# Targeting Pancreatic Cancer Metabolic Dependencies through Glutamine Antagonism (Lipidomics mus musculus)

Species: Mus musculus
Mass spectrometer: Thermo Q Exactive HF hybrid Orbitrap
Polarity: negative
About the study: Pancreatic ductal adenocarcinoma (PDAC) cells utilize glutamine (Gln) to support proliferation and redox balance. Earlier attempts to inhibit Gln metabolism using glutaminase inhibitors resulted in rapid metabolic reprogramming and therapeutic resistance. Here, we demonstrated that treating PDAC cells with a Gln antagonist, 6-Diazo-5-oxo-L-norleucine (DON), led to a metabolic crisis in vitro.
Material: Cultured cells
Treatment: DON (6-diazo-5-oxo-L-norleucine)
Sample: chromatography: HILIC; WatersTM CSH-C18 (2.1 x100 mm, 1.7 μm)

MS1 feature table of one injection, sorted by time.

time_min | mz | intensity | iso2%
18.10 | 583.3524 | 8.1e3 | -
18.10 | 579.4113 | 8.0e3 | -
18.10 | 684.4339 | 7.4e3 | -
18.10 | 488.3169 | 7.1e3 | -
18.10 | 531.4690 | 6.1e3 | -
18.12 | 894.6814 | 4.0e4 | -
18.12 | 365.2331 | 2.3e4 | -
18.12 | 673.4179 | 1.5e4 | -
18.12 | 570.3473 | 1.1e4 | -
18.12 | 534.2841 | 7.8e3 | -
18.12 | 563.5773 | 7.7e3 | -
18.12 | 528.1657 | 6.8e3 | -
18.12 | 634.3458 | 6.3e3 | -
18.12 | 381.2408 | 5.9e3 | -
18.14 | 507.3714 | 6.7e4 | -
18.14 | 923.7930 | 4.0e4 | -
18.14 | 412.2163 | 1.4e4 | -
18.14 | 965.8034 | 1.3e4 | -
18.14 | 963.8239 | 1.1e4 | -
18.14 | 447.2181 | 6.2e3 | -
18.14 | 451.4519 | 6.1e3 | -
18.16 | 951.6461 | 3.0e4 | -
18.16 | 861.6866 | 2.8e4 | -
18.16 | 501.2421 | 2.1e4 | -
18.16 | 507.1461 | 1.4e4 | -
18.16 | 447.3502 | 1.0e4 | -
18.16 | 508.1479 | 8.8e3 | -
18.16 | 477.3120 | 6.7e3 | -
18.16 | 726.4810 | 5.8e3 | -
18.18 | 920.7134 | 1.5e4 | -
18.18 | 825.7671 | 1.2e4 | -
18.18 | 1041.7115 | 7.7e3 | -
18.18 | 415.0919 | 7.1e3 | -
18.18 | 523.2562 | 6.9e3 | -
18.18 | 474.2213 | 6.9e3 | -
18.18 | 577.5933 | 6.8e3 | -
18.18 | 456.3694 | 6.2e3 | -
18.18 | 405.9775 | 6.2e3 | -
18.20 | 822.7929 | 2.9e4 | -
18.20 | 621.4585 | 8.2e3 | -
18.20 | 511.1493 | 7.6e3 | -
18.20 | 432.9534 | 6.3e3 | -
18.20 | 366.2365 | 6.1e3 | -
18.20 | 534.4092 | 5.9e3 | -
18.22 | 651.6300 | 8.4e3 | -
18.22 | 353.0027 | 8.0e3 | -
18.22 | 661.6144 | 7.7e3 | -
18.22 | 412.1453 | 6.9e3 | -
18.22 | 996.6964 | 6.6e3 | -
18.22 | 703.7343 | 6.2e3 | -
18.22 | 395.2659 | 6.2e3 | -
18.22 | 435.1699 | 5.9e3 | -
18.25 | 695.3123 | 2.7e4 | -
18.25 | 952.6483 | 2.3e4 | -
18.25 | 370.1694 | 1.4e4 | -
18.25 | 944.8663 | 8.8e3 | -
18.25 | 630.5578 | 7.8e3 | -
18.25 | 463.1822 | 7.5e3 | -
18.25 | 505.1729 | 6.7e3 | -
18.25 | 1101.8773 | 6.5e3 | -
18.27 | 357.2830 | 3.7e4 | -
18.27 | 533.4061 | 2.1e4 | -
18.27 | 444.1615 | 1.0e4 | -
18.27 | 438.2890 | 7.5e3 | -
18.29 | 459.3267 | 1.6e4 | -
18.29 | 451.2849 | 1.3e4 | -
18.29 | 398.1112 | 6.0e3 | -
18.31 | 994.6952 | 2.3e4 | -
18.31 | 663.6300 | 8.9e3 | -
18.31 | 517.1290 | 6.5e3 | -
18.34 | 946.7728 | 1.9e4 | -
18.34 | 389.2910 | 1.7e4 | -
18.34 | 450.2447 | 1.5e4 | -
18.34 | 474.9638 | 7.5e3 | -
18.34 | 434.2577 | 6.7e3 | -
18.34 | 449.1325 | 6.4e3 | -
18.36 | 831.6582 | 6.6e4 | -
18.36 | 391.1739 | 5.2e4 | -
18.36 | 920.7564 | 3.0e4 | -
18.36 | 595.5422 | 2.8e4 | -
18.36 | 391.4275 | 1.6e4 | -
18.36 | 875.7060 | 1.6e4 | -
18.36 | 528.4267 | 8.9e3 | -
18.36 | 1082.7563 | 8.6e3 | -
18.36 | 404.3101 | 8.5e3 | -
18.36 | 384.1405 | 8.5e3 | -
18.36 | 505.5776 | 6.9e3 | -
18.36 | 481.2095 | 6.6e3 | -
18.36 | 398.1690 | 6.5e3 | -
18.36 | 473.3057 | 6.5e3 | -
18.39 | 465.3243 | 3.7e4 | -
18.39 | 689.6458 | 7.7e3 | -
18.39 | 509.2405 | 6.4e3 | -
18.41 | 968.8143 | 5.2e4 | -
18.41 | 941.7948 | 4.9e4 | 43
18.41 | 623.5735 | 3.4e4 | -
18.41 | 951.8242 | 3.0e4 | -
18.41 | 508.3738 | 2.0e4 | -
18.41 | 351.1811 | 1.5e4 | -
18.41 | 937.7298 | 1.2e4 | -
18.41 | 1040.7093 | 9.4e3 | -
18.41 | 1180.8649 | 8.8e3 | -
18.41 | 677.6457 | 8.6e3 | -
18.41 | 954.7764 | 8.0e3 | -
18.41 | 679.6611 | 7.5e3 | -
18.41 | 993.8353 | 7.3e3 | -
18.41 | 426.2004 | 7.0e3 | -
18.43 | 503.1489 | 1.2e4 | -
18.43 | 560.2477 | 1.1e4 | -
18.43 | 614.3914 | 1.0e4 | -
18.43 | 484.2132 | 7.6e3 | -
18.43 | 353.2314 | 6.0e3 | -
18.45 | 506.1476 | 1.3e4 | -
18.45 | 372.9718 | 1.0e4 | -
18.45 | 1076.8199 | 7.0e3 | -
18.47 | 993.6933 | 2.9e4 | -
18.47 | 473.2185 | 1.7e4 | -
18.47 | 995.6954 | 1.3e4 | -
18.47 | 414.1470 | 8.4e3 | -
18.49 | 665.6460 | 8.7e3 | -
18.49 | 905.6948 | 7.7e3 | -
18.49 | 394.2958 | 7.5e3 | -
18.49 | 405.9776 | 7.4e3 | -
18.49 | 972.8974 | 7.4e3 | -
18.49 | 876.7064 | 7.2e3 | -
18.49 | 938.7041 | 6.4e3 | -
18.49 | 428.3379 | 6.3e3 | -
18.52 | 878.7461 | 1.5e4 | -
18.52 | 1014.8279 | 9.3e3 | -
18.52 | 1019.8175 | 8.8e3 | -
18.52 | 361.9694 | 6.2e3 | -
18.54 | 393.1716 | 1.9e4 | -
18.54 | 979.8553 | 1.0e4 | -
18.54 | 489.3010 | 7.4e3 | -
18.56 | 435.3145 | 2.3e4 | -
18.56 | 909.6817 | 9.1e3 | -
18.56 | 505.1470 | 8.1e3 | -
18.56 | 406.2264 | 7.7e3 | -
18.56 | 401.1431 | 6.8e3 | -
18.56 | 463.7777 | 6.4e3 | -
18.56 | 447.1355 | 6.3e3 | -
18.56 | 567.5359 | 6.3e3 | -
18.58 | 873.7052 | 5.0e4 | -
18.58 | 395.3889 | 1.5e4 | -
18.58 | 437.1902 | 7.8e3 | -
18.58 | 703.6615 | 7.4e3 | -
18.58 | 641.1833 | 6.7e3 | -
18.60 | 369.2404 | 5.3e4 | -
18.60 | 696.3158 | 1.2e4 | -
18.60 | 596.5456 | 1.0e4 | -
18.60 | 974.8042 | 9.5e3 | -
18.60 | 420.9651 | 7.1e3 | -
18.60 | 367.1759 | 6.4e3 | -
18.60 | 789.4102 | 6.1e3 | -
18.63 | 405.2231 | 3.3e4 | -
18.63 | 1055.8721 | 1.4e4 | -
18.63 | 691.6614 | 8.4e3 | -
18.63 | 1119.8686 | 8.2e3 | -
18.63 | 693.6770 | 6.5e3 | -
18.63 | 382.1165 | 5.9e3 | -
18.65 | 501.1344 | 1.2e4 | 51
18.65 | 391.4303 | 9.7e3 | -
18.65 | 490.7969 | 8.2e3 | -
18.67 | 993.8711 | 6.8e4 | -
18.67 | 1044.8567 | 8.3e3 | -
18.67 | 452.1069 | 7.6e3 | -
18.67 | 1108.8258 | 6.7e3 | -
18.69 | 357.1215 | 1.2e4 | -
18.69 | 561.4865 | 1.2e4 | -
18.69 | 589.5156 | 8.9e3 | -
18.69 | 413.2701 | 8.4e3 | -
18.69 | 398.1690 | 7.3e3 | -
18.69 | 436.2291 | 7.1e3 | -
18.69 | 415.0921 | 6.9e3 | -
18.69 | 560.4428 | 6.3e3 | -
18.72 | 368.2417 | 6.7e4 | -
18.72 | 394.1478 | 5.9e4 | 37
18.72 | 367.1292 | 2.8e4 | 66
18.72 | 410.1616 | 2.5e4 | -
18.72 | 377.1579 | 2.0e4 | -
18.72 | 352.2549 | 1.4e4 | -
18.72 | 1076.8500 | 1.2e4 | -
18.72 | 473.2101 | 9.1e3 | -
18.72 | 963.7192 | 8.8e3 | -
18.74 | 362.1585 | 4.2e4 | -
18.74 | 422.2134 | 1.8e4 | -
18.74 | 391.1526 | 1.5e4 | -
18.74 | 378.1533 | 1.4e4 | -
18.74 | 652.6084 | 8.9e3 | -
18.74 | 705.6769 | 7.9e3 | -
18.74 | 719.6929 | 6.7e3 | -
18.74 | 490.2011 | 6.6e3 | -
18.74 | 740.4467 | 6.4e3 | -
18.74 | 1371.1374 | 6.0e3 | -
18.77 | 906.7775 | 2.3e4 | -
18.77 | 367.1500 | 1.9e4 | -
18.77 | 932.7939 | 1.0e4 | -
18.77 | 389.1115 | 8.5e3 | -
18.77 | 509.2404 | 5.9e3 | -
18.79 | 874.7077 | 3.6e4 | -
